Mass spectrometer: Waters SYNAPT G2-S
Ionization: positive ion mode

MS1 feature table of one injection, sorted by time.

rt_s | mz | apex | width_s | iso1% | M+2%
442 | 948.274 | 3.9e2 | 2 | - | -
442 | 611.173 | 5.1e2 | 3 | - | -
442 | 313.031 | 3.7e2 | 1 | - | -
442 | 361.089 | 3.7e2 | 1 | - | -
443 | 161.041 | 6.2e2 | 6 | - | -
443 | 949.265 | 6.5e2 | 4 | - | -
443 | 439.135 | 6.1e2 | 10 | 44 | -
443 | 486.494 | 6.0e2 | 4 | 45 | -
443 | 197.078 | 4.8e2 | 1 | - | -
443 | 98.973 | 4.7e2 | 5 | - | -
443 | 687.185 | 4.6e2 | 8 | - | -
443 | 240.264 | 4.1e2 | 13 | - | -
445 | 235.098 | 5.6e2 | 5 | - | -
445 | 279.131 | 5.5e2 | 5 | - | -
445 | 908.248 | 5.3e2 | 6 | - | -
446 | 611.168 | 6.0e2 | 6 | - | -
447 | 1024.271 | 4.1e2 | 5 | - | -
448 | 383.128 | 5.8e2 | 6 | - | -
448 | 1054.280 | 4.7e2 | 5 | - | -
448 | 221.017 | 5.6e2 | 7 | - | -
448 | 1055.274 | 5.1e2 | 10 | - | -
448 | 202.072 | 6.4e2 | 2 | - | -
448 | 1022.291 | 4.5e2 | 3 | - | -
448 | 982.241 | 3.7e2 | 2 | - | -
448 | 611.173 | 3.6e2 | 1 | - | -
448 | 980.255 | 8.2e2 | 18 | - | -
448 | 612.167 | 4.3e2 | 4 | 45 | -
448 | 834.228 | 6.5e2 | 6 | - | -
448 | 799.231 | 4.7e2 | 3 | - | -
449 | 981.245 | 5.3e2 | 2 | - | -
449 | 401.136 | 3.8e2 | 6 | - | -
449 | 982.254 | 6.1e2 | 4 | - | -
449 | 762.198 | 4.9e2 | 6 | - | -
449 | 236.060 | 6.1e2 | 1 | - | -
449 | 235.093 | 4.6e2 | 2 | - | -
449 | 1023.279 | 4.9e2 | 2 | - | -
449 | 419.148 | 7.7e2 | 7 | - | -
450 | 207.080 | 8.4e2 | 8 | - | -
450 | 297.057 | 6.9e2 | 10 | - | -
450 | 182.061 | 6.3e2 | 8 | - | -
450 | 184.066 | 5.3e2 | 3 | - | -
450 | 203.069 | 4.7e2 | 2 | - | -
450 | 1024.281 | 4.0e2 | 3 | - | -
451 | 396.130 | 7.5e2 | 7 | - | -
451 | 873.250 | 6.4e2 | 2 | - | -
451 | 383.126 | 5.3e2 | 2 | - | -
451 | 515.530 | 3.7e2 | 4 | - | -
451 | 200.071 | 8.0e2 | 4 | - | -
451 | 1021.283 | 4.7e2 | 1 | - | -
451 | 213.088 | 4.0e2 | 4 | - | -
451 | 611.170 | 4.8e2 | 4 | - | -
451 | 188.069 | 4.7e2 | 5 | - | -
451 | 687.179 | 4.3e2 | 1 | - | -
451 | 687.187 | 4.4e2 | 2 | - | -
452 | 833.229 | 6.4e2 | 3 | - | -
452 | 413.139 | 5.8e2 | 5 | - | -
452 | 225.090 | 5.6e2 | 7 | - | -
452 | 214.250 | 3.8e2 | 2 | - | -
452 | 397.126 | 3.7e2 | 6 | - | -
452 | 1054.271 | 6.2e2 | 9 | - | -
453 | 515.524 | 4.4e2 | 5 | - | -
453 | 1022.292 | 3.7e2 | 2 | - | -
455 | 1056.262 | 5.4e2 | 2 | - | -
455 | 214.248 | 4.3e2 | 5 | - | -
456 | 686.194 | 4.3e2 | 3 | - | -
456 | 235.104 | 3.7e2 | 3 | - | -
456 | 113.003 | 3.6e2 | 2 | - | -
456 | 611.172 | 3.6e2 | 2 | - | -
456 | 800.229 | 4.2e2 | 4 | 70 | 33
456 | 536.154 | 3.6e2 | 4 | - | -
456 | 761.203 | 7.0e2 | 2 | - | -
457 | 439.135 | 7.4e2 | 12 | 40 | -
457 | 205.043 | 6.1e2 | 16 | - | -
457 | 284.325 | 5.5e2 | 2 | - | -
458 | 364.183 | 4.3e2 | 6 | - | -
458 | 949.265 | 6.1e2 | 7 | - | -
458 | 235.100 | 5.5e2 | 6 | - | -
458 | 686.181 | 5.4e2 | 1 | - | -
458 | 948.260 | 5.4e2 | 4 | - | -
458 | 611.176 | 4.9e2 | 2 | - | -
458 | 761.197 | 6.1e2 | 3 | - | -
458 | 980.243 | 5.5e2 | 3 | - | -
458 | 202.077 | 4.9e2 | 3 | - | -
459 | 760.191 | 4.5e2 | 3 | - | -
460 | 836.213 | 3.8e2 | 3 | - | -
461 | 536.150 | 3.9e2 | 2 | - | -
461 | 759.217 | 5.0e2 | 3 | - | -
461 | 687.192 | 4.3e2 | 11 | - | -
461 | 1055.268 | 3.9e2 | 4 | - | -
461 | 237.055 | 3.8e2 | 6 | - | -
461 | 875.252 | 4.6e2 | 4 | - | -
461 | 324.188 | 4.1e2 | 2 | - | -
461 | 119.014 | 5.6e2 | 1 | - | -
461 | 337.090 | 4.0e2 | 10 | - | -
462 | 141.034 | 7.3e2 | 14 | - | -
462 | 982.257 | 7.3e2 | 11 | - | -
462 | 874.237 | 4.7e2 | 1 | - | -
462 | 1021.281 | 4.6e2 | 7 | - | -
462 | 431.149 | 3.6e2 | 3 | - | -
462 | 98.974 | 7.8e2 | 13 | - | -
